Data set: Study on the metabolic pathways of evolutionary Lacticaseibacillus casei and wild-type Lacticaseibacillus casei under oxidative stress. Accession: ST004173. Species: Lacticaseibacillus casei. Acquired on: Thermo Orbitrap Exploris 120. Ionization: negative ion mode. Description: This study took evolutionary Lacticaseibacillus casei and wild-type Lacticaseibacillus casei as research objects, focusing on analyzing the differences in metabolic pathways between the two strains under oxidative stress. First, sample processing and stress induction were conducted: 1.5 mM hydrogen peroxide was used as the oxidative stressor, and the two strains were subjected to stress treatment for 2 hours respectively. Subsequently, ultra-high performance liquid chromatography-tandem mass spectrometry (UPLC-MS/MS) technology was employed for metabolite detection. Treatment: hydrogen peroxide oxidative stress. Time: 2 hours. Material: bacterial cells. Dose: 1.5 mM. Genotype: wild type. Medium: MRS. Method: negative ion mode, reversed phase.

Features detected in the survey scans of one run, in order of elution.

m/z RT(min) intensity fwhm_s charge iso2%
652.3682 3.54 7.8e5 4 1 -
378.1671 3.54 7.5e5 2 - -
366.1801 3.54 5.9e5 2 - -
340.2241 3.54 5.1e5 2 - -
358.1984 3.55 2.3e6 4 1 -
626.3522 3.55 2.2e6 2 1 8
441.2357 3.55 1.4e6 3 1 -
589.2376 3.55 1.0e6 3 2 -
449.2042 3.55 5.3e5 5 - -
421.2089 3.55 5.1e5 3 - -
83.7093 3.55 4.9e5 1 - -
657.3261 3.55 2.6e6 3 1 11
344.2190 3.55 1.3e6 5 1 -
577.2636 3.55 9.0e5 2 1 26
404.1465 3.55 8.7e5 2 1 -
202.9754 3.55 8.3e5 3 - -
696.3461 3.55 6.0e5 2 2 -
233.0569 3.55 5.9e5 3 - -
673.3413 3.55 5.5e5 3 1 -
452.2153 3.55 5.1e5 5 - -
751.4366 3.55 4.8e5 2 1 -
464.2251 3.55 4.3e5 4 - -
675.2639 3.55 4.3e5 2 1 -
884.4568 3.55 1.8e6 3 2 -
350.1851 3.55 6.0e5 3 - -
366.1461 3.55 4.5e5 2 - -
672.3371 3.55 4.2e5 3 - -
602.3066 3.56 9.6e5 2 1 -
470.2622 3.56 2.8e6 4 1 -
197.1296 3.56 1.3e6 2 - -
819.3720 3.56 1.1e6 2 1 15
542.3204 3.56 1.0e6 2 - -
598.2156 3.56 9.5e5 3 1 -
556.3372 3.56 6.9e5 1 1 -
188.0929 3.56 6.8e5 2 - -
242.1165 3.56 6.6e5 2 - -
336.1698 3.56 6.1e5 3 - -
756.3335 3.56 5.4e5 2 1 -
273.0881 3.56 4.4e5 2 - -
567.3152 3.56 4.4e5 3 - -
580.2984 3.56 4.2e5 1 - -
766.3750 3.57 2.5e6 2 2 -
431.2301 3.57 2.3e6 2 1 -
400.2089 3.57 1.3e6 1 1 -
304.1151 3.57 1.3e6 2 - -
473.2256 3.57 1.3e6 3 - -
390.1307 3.57 9.9e5 3 1 -
562.2523 3.57 7.8e5 2 1 -
667.4028 3.57 7.1e5 1 1 -
737.3481 3.57 5.1e5 4 1 -
407.1458 3.57 4.0e5 2 - -
275.1038 3.57 5.1e5 2 - -
559.2164 3.57 5.1e5 3 - -
611.3776 3.57 4.6e5 2 - -
372.2140 3.58 3.2e6 3 1 -
293.1145 3.58 2.0e6 2 1 -
332.1254 3.58 1.9e6 4 1 -
229.1559 3.58 1.1e6 2 - -
74.0390 3.58 9.3e5 2 - -
391.1977 3.58 8.1e5 2 - -
611.2580 3.58 5.1e5 2 - -
908.4753 3.58 4.4e5 1 1 -
435.2246 3.58 3.9e5 2 - -
227.0133 3.58 1.9e6 2 - -
243.1352 3.58 1.3e6 3 1 -
684.3859 3.58 1.1e6 2 1 -
525.3044 3.58 9.9e5 2 1 -
537.2690 3.58 6.6e5 2 - -
751.3641 3.59 1.9e6 2 1 -
356.1827 3.59 1.0e6 5 1 -
480.2829 3.59 6.2e5 2 - -
651.2995 3.59 5.2e5 3 1 -
491.2151 3.59 2.9e6 2 1 -
645.2894 3.59 1.3e6 3 1 -
249.0882 3.59 1.1e6 2 - -
771.3687 3.59 1.0e6 3 1 -
631.3199 3.59 8.4e5 2 1 -
527.1917 3.59 6.6e5 2 1 38
819.4267 3.59 5.3e5 3 1 -
667.8349 3.59 5.2e5 2 1 -
157.0507 3.59 4.6e5 3 - -
842.4058 3.59 4.4e5 3 1 -
621.2901 3.60 2.0e6 2 1 28
417.2144 3.60 1.0e6 3 1 -
409.2094 3.60 7.2e5 3 - -
650.2507 3.60 5.7e5 3 1 -
230.0671 3.60 4.0e5 2 - -
461.1680 3.60 2.9e6 4 1 -
440.2147 3.60 4.1e5 4 - -
478.2309 3.61 1.6e6 2 1 -
372.1779 3.61 4.8e5 2 - -
836.4319 3.61 2.8e6 3 1 13
488.2518 3.61 1.1e6 2 - -
429.2356 3.61 6.9e5 5 - -
525.2490 3.62 1.6e6 2 1 38
581.2950 3.62 1.6e6 2 1 18
715.2825 3.62 6.1e5 3 1 -
484.2418 3.62 4.5e5 3 - -
514.2888 3.62 4.3e5 2 - -
736.3900 3.62 2.7e6 3 1 12
391.2097 3.62 2.3e6 2 1 -
378.2166 3.62 1.4e6 3 1 38
603.2788 3.62 8.0e5 2 1 -
482.2140 3.62 6.9e5 2 1 -
186.1137 3.62 6.7e5 3 - -
153.0194 3.62 6.5e5 2 - -
565.1204 3.62 6.5e5 3 1 -
869.4614 3.62 4.6e5 3 1 -
342.2398 3.63 2.9e6 3 1 -
362.2086 3.63 7.8e5 2 1 -
406.1986 3.63 4.9e5 8 - -
346.1409 3.63 4.8e5 3 1 -
454.2311 3.63 4.4e5 4 1 -
826.3274 3.63 4.4e5 2 1 -
675.3454 3.63 1.7e6 2 1 9
423.2251 3.63 1.2e6 2 1 -
250.0723 3.63 7.1e5 3 1 -
194.0460 3.63 6.7e5 2 1 -
263.1039 3.63 5.1e5 3 - -
592.2423 3.63 5.0e5 2 - -
492.2567 3.63 4.6e5 3 - -
640.3317 3.63 4.0e5 2 - -
665.3155 3.63 2.5e6 2 1 34
236.0566 3.63 9.3e5 3 1 -
602.2107 3.63 4.6e5 2 1 -
427.2563 3.63 4.3e5 3 - -
592.7363 3.63 4.1e5 3 2 -
321.1094 3.63 4.1e5 3 - -
317.1720 3.64 9.5e5 1 - -
913.4874 3.64 7.5e5 3 1 -
257.1508 3.64 6.0e5 2 - -
560.2733 3.64 5.7e5 3 - -
527.2257 3.64 5.0e5 2 1 -
338.0883 3.64 1.1e6 3 1 -
227.1038 3.64 8.6e5 2 - -
561.2780 3.64 6.9e5 3 1 -
566.7513 3.64 5.9e5 2 - -
512.2371 3.64 5.3e5 3 - -
556.2625 3.64 4.4e5 6 - -
391.1974 3.64 3.9e5 4 - -
601.2996 3.65 1.7e6 2 1 -
625.3217 3.65 1.7e6 3 1 33
615.3155 3.65 8.3e5 2 1 -
883.4483 3.65 4.8e5 3 2 -
559.2985 3.65 4.5e5 2 1 -
635.3527 3.65 4.4e5 2 - -
656.2978 3.65 2.7e6 2 2 -
618.2788 3.65 9.2e5 2 1 -
641.2974 3.65 5.0e5 2 1 -
584.2559 3.65 4.0e5 3 - -
526.3252 3.65 3.9e5 2 - -
174.0772 3.66 1.8e6 2 1 -
207.0776 3.66 1.3e6 2 1 -
755.3967 3.66 8.5e5 2 1 -
164.0718 3.66 7.5e5 2 - -
244.0828 3.66 7.2e5 3 - -
519.2104 3.66 7.0e5 2 - -
348.1927 3.66 4.9e5 5 - -
522.3297 3.66 4.4e5 3 1 -
535.1097 3.66 4.4e5 3 1 -
316.1669 3.66 4.0e5 2 - -
709.3427 3.66 2.9e6 2 1 32
334.1773 3.66 2.3e6 4 1 -
657.3270 3.66 1.5e6 3 1 9
957.5135 3.66 1.4e6 3 1 15
551.2841 3.66 1.4e6 3 1 -
828.4000 3.66 8.6e5 2 1 -
411.2613 3.66 5.4e5 3 1 -
629.3304 3.66 4.3e5 2 1 -
202.1085 3.67 1.5e6 2 1 -
212.0929 3.67 1.4e6 2 1 -
397.2457 3.67 1.3e6 6 - -
311.0805 3.67 1.2e6 2 1 29
551.2153 3.67 7.6e5 2 1 -
225.1133 3.67 1.6e6 2 1 -
392.1828 3.68 2.0e6 3 1 -
390.1670 3.68 9.8e5 2 - -
597.2898 3.68 4.1e5 6 - -
616.2451 3.68 2.9e6 4 1 9
900.4477 3.68 2.6e6 2 1 12
669.3475 3.68 2.1e6 2 1 34
497.3348 3.68 1.4e6 2 1 -
679.3759 3.68 1.0e6 2 1 -
192.0666 3.68 7.6e5 2 - -
514.3247 3.68 5.5e5 2 - -
718.3682 3.68 4.7e5 3 - -
455.2149 3.69 1.7e6 3 1 -
530.2391 3.69 1.4e6 2 1 37
364.1878 3.69 9.1e5 5 - -
753.3691 3.69 2.8e6 2 1 37
849.4707 3.69 1.1e6 1 1 -
378.2032 3.69 8.1e5 2 1 -
222.0772 3.69 7.9e5 2 - -
199.0588 3.69 7.1e5 2 - -
255.9362 3.69 5.6e5 3 - -
257.9333 3.69 4.5e5 2 - -
285.1320 3.69 4.4e5 1 - -
918.4468 3.70 9.6e5 2 1 16
431.2299 3.70 8.4e5 3 1 -
85.0658 3.70 8.4e5 2 - -
266.1147 3.70 7.6e5 2 - -
437.2770 3.70 6.4e5 6 1 -
535.2782 3.70 4.2e5 2 1 36
130.0874 3.71 1.4e6 2 - -
713.3734 3.71 3.2e6 3 1 23
376.1644 3.71 2.7e6 5 - -
374.2084 3.71 1.9e6 4 1 -
397.2095 3.71 9.7e5 5 1 -
378.1610 3.71 8.7e5 5 - -
539.2640 3.71 6.1e5 2 - -
652.3315 3.71 5.7e5 2 1 -
723.4026 3.71 1.6e6 2 1 -
255.1351 3.71 8.1e5 4 - -
524.2731 3.71 4.9e5 4 - -
927.5030 3.71 4.4e5 3 1 -
490.2772 3.71 4.2e5 3 - -
797.3948 3.72 1.9e6 2 1 38
637.2270 3.72 1.0e6 2 1 -
356.2553 3.72 8.6e5 2 1 -
763.4712 3.72 7.1e5 2 1 -
189.0769 3.72 6.9e5 3 - -
298.1298 3.72 6.5e5 2 - -
372.1564 3.72 3.0e6 2 1 -
121.0295 3.72 2.6e6 1 1 -
376.2243 3.72 8.8e5 2 1 -
84.0440 3.72 6.6e5 1 - -
439.2927 3.72 6.0e5 5 1 -
392.2321 3.72 5.2e5 3 1 36
565.2992 3.72 4.8e5 4 - -
316.1668 3.72 4.5e5 2 - -
477.2353 3.72 4.4e5 2 1 -
732.3952 3.72 4.4e5 3 - -
976.5481 3.72 4.2e5 3 1 -
552.3004 3.72 4.1e5 4 - -
685.3186 3.73 2.1e6 3 2 -
390.1670 3.73 1.1e6 2 1 -
195.0775 3.73 9.1e5 2 - -
483.2463 3.73 5.4e5 2 - -
255.0642 3.73 4.1e5 2 - -
566.2831 3.73 3.1e6 2 1 5
641.2918 3.73 1.2e6 2 2 -
112.9856 3.73 1.1e6 22 - -
488.2627 3.73 1.0e6 3 - -
84.0443 3.73 1.0e6 2 - -
792.3709 3.73 7.7e5 2 1 48
130.0510 3.73 6.9e5 3 - -
971.5283 3.73 6.1e5 3 1 -
243.0987 3.73 5.1e5 4 - -
206.0823 3.73 4.9e5 2 - -
767.4287 3.74 2.3e6 2 1 13
455.2512 3.74 1.5e6 2 1 -
575.2709 3.74 1.3e6 2 2 -
201.0881 3.74 8.9e5 3 1 20
491.2291 3.74 6.5e5 2 - -
84.1559 3.74 4.3e5 2 - -
368.1614 3.74 4.0e5 2 1 -
812.4418 3.74 3.0e6 2 1 13
625.3360 3.74 2.4e6 3 1 9
841.4215 3.74 1.5e6 2 1 46
585.3044 3.74 1.2e6 4 1 -
326.1722 3.74 6.1e5 3 1 -
443.1939 3.74 5.2e5 3 1 -
101.0244 3.75 1.4e6 4 - -
314.1722 3.75 1.0e6 2 1 -
173.0820 3.75 6.8e5 3 - -
362.9499 3.75 6.6e5 2 - -
685.3675 3.75 4.3e5 3 1 -
443.1575 3.75 4.3e5 2 - -
203.0020 3.75 4.1e5 2 - -
690.3359 3.75 1.4e6 3 1 8
257.1144 3.75 9.9e5 8 1 -
243.1714 3.75 7.9e5 3 - -
364.9468 3.75 5.6e5 2 - -
469.2305 3.75 5.6e5 4 - -
350.1490 3.75 4.9e5 4 1 30
377.1681 3.76 5.7e5 3 - -
811.4549 3.76 2.5e6 2 - -
801.4263 3.76 8.8e5 2 1 40
733.3885 3.76 4.8e5 3 1 -
470.2423 3.76 4.1e5 3 1 -
129.0194 3.77 1.2e6 69 - -
885.4472 3.77 8.7e5 2 1 38
620.3095 3.77 2.1e6 2 1 9
581.2945 3.77 8.2e5 3 1 -
301.1406 3.77 6.1e5 9 - -
183.0663 3.77 5.3e5 2 - -
404.1831 3.77 4.2e5 3 1 -
356.9019 3.78 1.3e6 2 1 -
385.1405 3.78 1.3e6 2 1 -
651.3250 3.78 1.0e6 3 1 -
560.2695 3.78 8.4e5 5 1 -
611.3049 3.78 6.9e5 3 - -
246.0773 3.78 5.7e5 2 - -
468.2466 3.78 5.6e5 4 1 -
723.3311 3.78 4.6e5 4 1 -
761.4214 3.78 4.3e5 2 1 -
264.0878 3.78 2.9e6 2 1 -
680.3268 3.78 6.9e5 3 1 -
405.2243 3.78 4.9e5 3 - -
855.4817 3.78 2.2e6 2 1 12
471.2619 3.78 7.3e5 2 1 -
777.4133 3.78 6.1e5 2 1 30
602.3313 3.78 5.6e5 3 1 -
845.4524 3.78 5.1e5 2 1 39
546.2602 3.78 3.9e5 2 - -
187.0071 3.79 2.9e6 2 1 5
91.0037 3.79 1.6e6 80 - -
236.0929 3.79 9.8e5 2 1 -
929.4735 3.79 5.6e5 2 1 39
329.1355 3.79 5.3e5 4 - -
793.4107 3.79 1.6e6 2 1 11
437.2406 3.79 8.3e5 5 1 -
407.2036 3.79 5.9e5 3 1 -
217.1082 3.79 5.4e5 2 - -
498.2572 3.79 4.8e5 4 1 -
564.2598 3.79 4.2e5 2 1 37
117.0194 3.80 1.0e6 66 - -
186.0772 3.80 9.5e5 3 - -
632.2393 3.80 7.8e5 4 1 -
328.1880 3.80 6.2e5 3 1 -
560.2364 3.80 5.5e5 3 1 -
575.2472 3.80 4.4e5 5 1 -
412.2007 3.80 4.3e5 2 1 -
208.0615 3.80 1.8e6 2 1 -
899.5076 3.80 1.8e6 2 1 13
389.1930 3.80 6.8e5 2 1 -
91.0478 3.80 5.7e5 1 - -
213.0882 3.80 5.2e5 2 - -
983.5284 3.81 2.4e6 2 1 20
560.7675 3.81 4.7e5 2 - -
617.2582 3.81 4.5e5 3 - -
572.2728 3.82 1.0e6 2 1 -
488.2152 3.82 9.5e5 3 1 -
244.1192 3.82 5.4e5 3 - -
179.0350 3.82 4.8e5 6 - -
101.0244 3.83 1.3e6 4 - -
411.2249 3.83 1.2e6 4 1 -
366.9238 3.83 1.1e6 2 - -
943.5335 3.83 1.1e6 2 1 18
368.9207 3.83 9.2e5 2 1 36
461.2027 3.83 4.3e5 2 1 -
228.0878 3.83 8.4e5 2 1 -
865.4661 3.83 6.8e5 2 1 -
162.8391 3.84 2.1e6 26 - -
894.5097 3.84 5.6e5 3 1 -
294.9109 3.84 5.0e5 3 - -
235.0725 3.84 4.3e5 2 - -
987.5597 3.84 5.1e5 2 1 22
231.0776 3.85 2.8e6 2 1 -
374.1721 3.85 8.9e5 2 1 -
439.2563 3.85 5.1e5 3 1 -
425.2405 3.85 4.8e5 3 1 -
802.3052 3.85 4.1e5 3 1 -
289.1195 3.85 6.2e5 3 1 -
396.9343 3.85 5.4e5 2 - -
147.0452 3.85 5.2e5 2 - -
909.4920 3.85 5.1e5 2 1 15
397.2094 3.85 4.8e5 7 - -
678.3835 3.85 4.5e5 2 1 -
410.1487 3.85 4.2e5 2 1 34
160.8421 3.86 2.1e6 26 - -
398.9313 3.86 6.4e5 2 1 29
327.8944 3.86 5.4e5 2 - -
233.0432 3.86 5.0e5 2 - -
325.8974 3.86 5.0e5 3 - -
293.9146 3.86 4.5e5 2 - -
690.3837 3.86 4.4e5 2 1 -
198.8085 3.86 3.9e5 13 - -
538.3613 3.86 6.9e5 2 1 -
257.1508 3.87 1.8e6 2 1 -
271.1664 3.87 1.7e6 2 1 -
164.8361 3.87 7.2e5 21 - -
307.1430 3.87 5.0e5 2 - -
293.1275 3.87 4.5e5 2 - -
455.2152 3.87 4.1e5 5 - -
171.0664 3.87 1.4e6 3 1 -
892.4316 3.87 7.2e5 3 1 17
174.0561 3.87 5.2e5 2 - -
665.3408 3.87 4.9e5 3 1 -
517.2307 3.87 4.4e5 2 - -
953.5178 3.87 4.1e5 2 1 -
117.0194 3.88 1.0e6 3 - -
193.8157 3.88 7.8e5 16 - -
101.0244 3.88 1.2e6 1 - -
587.3302 3.88 1.0e6 2 1 -
245.0933 3.88 9.4e5 2 1 -
201.8022 3.88 1.7e6 17 - -
273.1093 3.88 7.1e5 2 1 54
231.1239 3.88 4.0e5 2 - -
241.1083 3.89 8.7e5 2 1 -
164.0354 3.89 7.7e5 2 - -
273.1457 3.89 4.3e5 3 - -
271.1301 3.90 4.8e5 5 1 -
483.2464 3.90 1.5e6 3 1 -
101.0244 3.90 1.3e6 2 - -
431.1938 3.90 5.4e5 3 1 -
262.0722 3.90 4.2e5 2 - -
204.0667 3.91 2.3e6 2 1 -
639.3150 3.91 6.7e5 3 1 -
257.0457 3.91 4.0e5 2 1 -
